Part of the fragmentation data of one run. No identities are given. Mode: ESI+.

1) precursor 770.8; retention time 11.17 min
MZ	abundance
159.0	179
227.0	999
362.9	378
366.1	100
430.9	290
498.9	367
566.9	324
567.9	169
634.9	166
702.9	160

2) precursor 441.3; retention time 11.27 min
MZ	abundance
227.0	18
305.1	11
315.2	19
339.5	12
395.3	11
438.4	11
438.5	337
439.5	267
441.3	999
441.5	12

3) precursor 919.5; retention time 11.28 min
MZ	abundance
105.0	290
159.0	387
227.0	999
362.9	336
430.9	296
443.9	296
591.2	418
677.3	489
790.0	377
919.5	347

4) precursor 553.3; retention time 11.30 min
MZ	abundance
362.9	112
441.2	139
441.3	164
497.3	999
498.3	333
508.6	171
550.6	313
550.7	121
551.6	191
553.6	117

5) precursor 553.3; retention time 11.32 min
MZ	abundance
159.0	130
352.9	135
385.1	130
426.6	132
441.2	122
497.3	999
498.3	248
550.6	228
550.7	115
551.6	130

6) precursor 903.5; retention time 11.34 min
MZ	abundance
227.0	213
362.9	92
538.3	184
565.2	107
625.3	154
626.3	97
634.9	79
702.9	95
770.9	73
903.6	999

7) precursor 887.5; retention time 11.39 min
MZ	abundance
531.2	76
549.2	53
559.2	61
591.3	350
592.3	109
608.3	67
609.3	183
610.3	59
869.6	67
887.6	999

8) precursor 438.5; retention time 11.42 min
MZ	abundance
148.4	60
214.2	58
262.3	74
277.2	56
284.7	62
288.7	60
406.2	58
438.3	87
438.4	60
438.5	999

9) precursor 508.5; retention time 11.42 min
MZ	abundance
246.2	59
256.3	58
284.3	82
305.2	58
306.9	74
441.3	155
506.5	155
506.5	71
506.6	83
508.6	999

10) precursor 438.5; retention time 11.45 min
MZ	abundance
76.8	66
182.8	59
214.2	97
243.6	65
256.2	66
285.0	62
301.2	59
371.2	65
372.2	88
438.5	999

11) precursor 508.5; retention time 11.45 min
MZ	abundance
67.9	86
246.2	89
256.3	141
377.7	105
441.0	100
441.3	187
455.3	101
467.3	91
506.5	192
508.6	999

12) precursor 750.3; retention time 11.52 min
MZ	abundance
159.0	70
227.0	295
430.9	62
685.5	58
709.4	999
710.4	457
711.4	492
712.4	261
746.8	210
747.8	59

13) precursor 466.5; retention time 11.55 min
MZ	abundance
134.1	19
159.0	32
227.0	125
294.9	21
336.8	24
431.3	19
464.5	26
466.3	39
466.5	999
466.8	49

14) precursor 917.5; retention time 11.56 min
MZ	abundance
159.0	527
227.0	999
494.6	454
551.3	351
552.3	509
566.9	375
579.3	418
913.6	484
917.6	975
917.7	351

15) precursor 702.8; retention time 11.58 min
MZ	abundance
159.0	615
227.0	960
362.9	496
430.9	999
498.9	293
566.9	285
569.4	168
699.0	278
699.5	188
700.0	177

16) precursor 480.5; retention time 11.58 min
MZ	abundance
125.1	107
254.3	100
256.3	141
371.2	87
393.4	83
417.2	87
441.3	558
442.3	117
478.5	98
480.5	999

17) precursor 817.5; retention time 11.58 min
MZ	abundance
159.0	160
227.0	200
243.9	114
484.2	116
498.9	149
538.3	334
539.3	505
539.3	194
540.3	299
817.6	999

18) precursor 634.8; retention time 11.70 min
MZ	abundance
122.8	101
159.0	432
176.0	96
227.0	999
362.9	553
363.9	240
430.9	492
498.9	222
569.4	115
634.4	112

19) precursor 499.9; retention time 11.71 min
MZ	abundance
95.3	68
133.1	61
159.0	238
227.0	999
228.0	103
294.9	202
362.9	235
430.9	139
496.6	131
497.6	64

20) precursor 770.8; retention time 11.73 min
MZ	abundance
147.1	149
159.0	158
227.0	999
362.9	166
417.0	150
430.9	374
498.9	446
566.9	300
634.9	155
702.9	158

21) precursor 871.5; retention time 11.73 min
MZ	abundance
227.0	999
362.9	224
566.9	452
591.3	375
592.3	380
593.3	860
594.3	162
869.6	189
871.6	406
871.7	246

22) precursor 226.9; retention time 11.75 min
MZ	abundance
91.0	396
108.2	85
111.3	87
149.1	106
159.0	999
185.0	97
224.1	89
225.1	169
227.1	83
227.2	106

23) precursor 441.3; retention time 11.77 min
MZ	abundance
315.1	40
347.2	27
371.2	53
431.2	30
435.6	30
438.5	649
439.2	38
439.5	347
441.3	999
441.4	26

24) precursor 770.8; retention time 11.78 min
MZ	abundance
159.0	247
227.0	999
362.9	145
430.9	456
473.1	194
498.9	325
566.9	144
634.9	243
702.9	162
770.9	142

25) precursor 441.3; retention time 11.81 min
MZ	abundance
159.0	19
227.0	29
315.2	14
371.2	29
438.3	13
438.5	363
439.5	301
441.2	12
441.3	999
441.5	11

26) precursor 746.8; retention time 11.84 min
MZ	abundance
214.7	25
227.0	60
629.2	23
653.3	28
693.3	33
694.4	22
709.4	999
710.4	315
711.4	130
746.8	67

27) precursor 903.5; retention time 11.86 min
MZ	abundance
227.0	254
362.9	146
565.2	136
587.3	125
607.3	144
625.3	235
631.2	291
634.9	249
770.9	159
903.6	999

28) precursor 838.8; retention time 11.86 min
MZ	abundance
122.1	113
159.0	256
227.0	999
362.9	316
430.9	300
498.9	119
566.9	367
634.9	322
702.9	421
838.7	123

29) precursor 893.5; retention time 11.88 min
MZ	abundance
533.3	179
551.2	171
592.3	282
593.3	201
609.3	331
610.3	513
611.3	490
888.6	159
889.6	999
890.6	393

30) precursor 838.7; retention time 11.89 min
MZ	abundance
159.0	137
227.0	999
228.0	127
229.0	108
294.9	200
362.9	410
430.9	256
498.9	358
566.9	592
702.9	380

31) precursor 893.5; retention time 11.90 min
MZ	abundance
539.2	214
550.3	190
592.3	202
593.3	308
609.3	356
610.3	477
611.3	311
889.6	999
890.6	528
893.6	193

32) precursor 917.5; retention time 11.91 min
MZ	abundance
227.0	84
551.3	999
552.3	641
553.3	216
579.3	125
607.2	96
639.3	208
640.3	134
830.6	94
917.6	619

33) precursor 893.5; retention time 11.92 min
MZ	abundance
227.0	194
551.3	252
591.3	250
592.3	381
593.3	194
610.3	487
611.3	521
612.3	191
889.6	999
890.6	401

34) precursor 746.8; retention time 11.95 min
MZ	abundance
159.0	128
271.0	92
294.9	115
508.6	92
693.3	115
709.4	999
710.4	582
711.4	310
744.8	134
746.8	226

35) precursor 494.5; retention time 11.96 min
MZ	abundance
159.0	8
227.0	125
242.3	21
294.9	15
362.9	21
430.9	7
491.4	7
492.5	12
494.4	6
494.6	999

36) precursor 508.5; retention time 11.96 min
MZ	abundance
48.1	80
138.7	88
156.0	83
256.3	78
257.3	82
441.3	123
447.3	92
506.5	119
506.5	133
508.6	999

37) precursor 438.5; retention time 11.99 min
MZ	abundance
91.0	64
159.1	56
221.7	56
301.2	69
351.8	64
363.4	60
364.4	68
435.3	65
438.3	60
438.5	999

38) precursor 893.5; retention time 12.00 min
MZ	abundance
539.2	321
549.2	241
592.3	263
593.3	299
609.3	323
610.3	685
611.3	675
612.3	253
889.6	999
890.6	496

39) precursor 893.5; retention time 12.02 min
MZ	abundance
539.2	302
550.3	159
551.3	187
592.3	156
593.3	258
609.3	195
610.3	500
611.3	457
889.6	999
890.6	330

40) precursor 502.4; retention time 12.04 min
MZ	abundance
227.0	217
228.0	77
229.0	54
301.2	42
362.9	59
390.9	37
499.4	41
500.5	70
502.3	64
502.5	999

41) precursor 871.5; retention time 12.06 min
MZ	abundance
227.0	70
430.9	35
498.9	50
533.3	103
534.3	78
592.3	172
593.3	298
594.3	110
595.3	36
871.6	999

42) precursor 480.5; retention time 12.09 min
MZ	abundance
124.2	73
180.2	73
229.2	106
256.3	83
257.3	68
284.3	70
441.3	164
458.7	70
478.9	62
480.5	999

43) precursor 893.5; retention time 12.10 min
MZ	abundance
539.2	245
550.3	245
592.3	225
609.3	239
610.3	426
611.3	458
612.3	175
888.6	172
889.6	999
890.6	391

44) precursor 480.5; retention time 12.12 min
MZ	abundance
111.0	86
211.7	65
228.2	89
229.2	79
256.3	154
257.3	71
399.4	65
441.3	174
442.3	65
480.5	999

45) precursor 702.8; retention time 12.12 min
MZ	abundance
159.0	137
227.0	999
259.2	86
362.9	122
430.9	802
466.5	89
498.9	164
566.9	104
699.5	87
699.6	115

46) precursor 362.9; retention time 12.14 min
MZ	abundance
92.3	46
159.0	599
159.0	50
160.0	62
227.0	999
360.2	62
361.1	65
361.2	84
363.2	61
363.2	53

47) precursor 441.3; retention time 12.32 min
MZ	abundance
190.0	70
234.2	71
368.9	57
372.2	76
404.9	70
438.3	63
438.5	512
439.5	421
441.1	60
441.3	999

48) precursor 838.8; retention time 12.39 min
MZ	abundance
159.0	138
227.0	999
362.9	361
430.9	382
498.9	147
566.9	676
634.9	570
702.9	725
703.9	153
770.8	305

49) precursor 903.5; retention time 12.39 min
MZ	abundance
227.0	355
537.2	188
555.2	140
565.2	152
581.2	268
581.3	139
587.3	213
631.3	999
634.9	124
903.6	251

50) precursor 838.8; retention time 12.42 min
MZ	abundance
159.0	200
227.0	943
294.9	145
362.9	288
430.9	361
498.9	161
566.9	999
634.9	394
702.9	894
770.9	353

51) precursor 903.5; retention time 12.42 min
MZ	abundance
227.0	436
537.2	256
538.3	197
581.2	333
587.3	224
613.2	215
625.3	141
631.3	999
634.9	136
903.6	257

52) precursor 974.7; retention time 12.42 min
MZ	abundance
227.0	265
362.9	177
593.2	234
631.3	999
632.3	268
871.5	220
872.5	178
909.5	687
910.6	516
931.5	242

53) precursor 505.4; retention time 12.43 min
MZ	abundance
256.3	999
284.3	503
285.3	340
301.2	327
434.4	685
435.4	666
441.3	503
503.5	431
505.3	503
505.5	973

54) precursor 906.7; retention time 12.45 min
MZ	abundance
227.0	161
537.2	140
555.2	119
581.2	303
582.2	113
587.3	164
613.2	124
631.3	999
632.3	330
904.6	116

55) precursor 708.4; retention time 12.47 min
MZ	abundance
227.0	162
439.2	310
495.3	821
496.3	230
551.3	615
552.3	225
608.4	176
663.5	600
664.5	249
708.5	999

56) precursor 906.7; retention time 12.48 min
MZ	abundance
226.9	91
362.9	94
581.2	73
625.3	104
631.3	999
632.3	313
633.3	78
770.9	139
903.6	111
904.6	62

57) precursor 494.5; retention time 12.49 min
MZ	abundance
159.0	18
227.0	132
242.3	13
294.9	16
362.9	42
453.8	17
471.8	11
492.5	9
494.5	13
494.6	999

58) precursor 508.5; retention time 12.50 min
MZ	abundance
256.3	183
271.2	107
284.3	189
434.4	273
435.4	267
436.4	134
505.5	134
506.5	545
508.4	115
508.5	999

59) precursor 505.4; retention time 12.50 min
MZ	abundance
134.1	150
227.0	146
284.3	309
301.2	165
306.2	150
371.2	196
434.4	999
435.4	690
436.4	163
505.5	627

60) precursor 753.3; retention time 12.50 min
MZ	abundance
159.0	203
227.0	339
430.9	157
566.9	115
685.4	999
686.4	207
710.4	274
711.4	360
712.5	113
753.4	230

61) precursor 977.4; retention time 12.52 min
MZ	abundance
226.9	999
362.9	600
430.9	419
593.2	348
631.2	684
632.2	290
909.4	861
910.5	439
931.4	357
977.4	384

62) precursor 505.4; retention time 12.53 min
MZ	abundance
45.9	198
256.2	271
257.2	255
284.3	343
359.7	175
422.9	175
434.3	999
435.3	267
505.3	210
505.4	781

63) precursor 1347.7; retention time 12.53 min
MZ	abundance
103.6	89
158.9	102
226.9	152
430.9	134
498.8	132
685.4	999
686.4	462
687.4	313
909.5	85
1347.7	117

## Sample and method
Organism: Cyanobacteria
Acquired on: maXis
Preparation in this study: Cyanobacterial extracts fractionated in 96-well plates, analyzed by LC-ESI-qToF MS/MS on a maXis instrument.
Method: LC-ESI-qToF MS/MS, maXis
Project: Cyanobacteria
MassIVE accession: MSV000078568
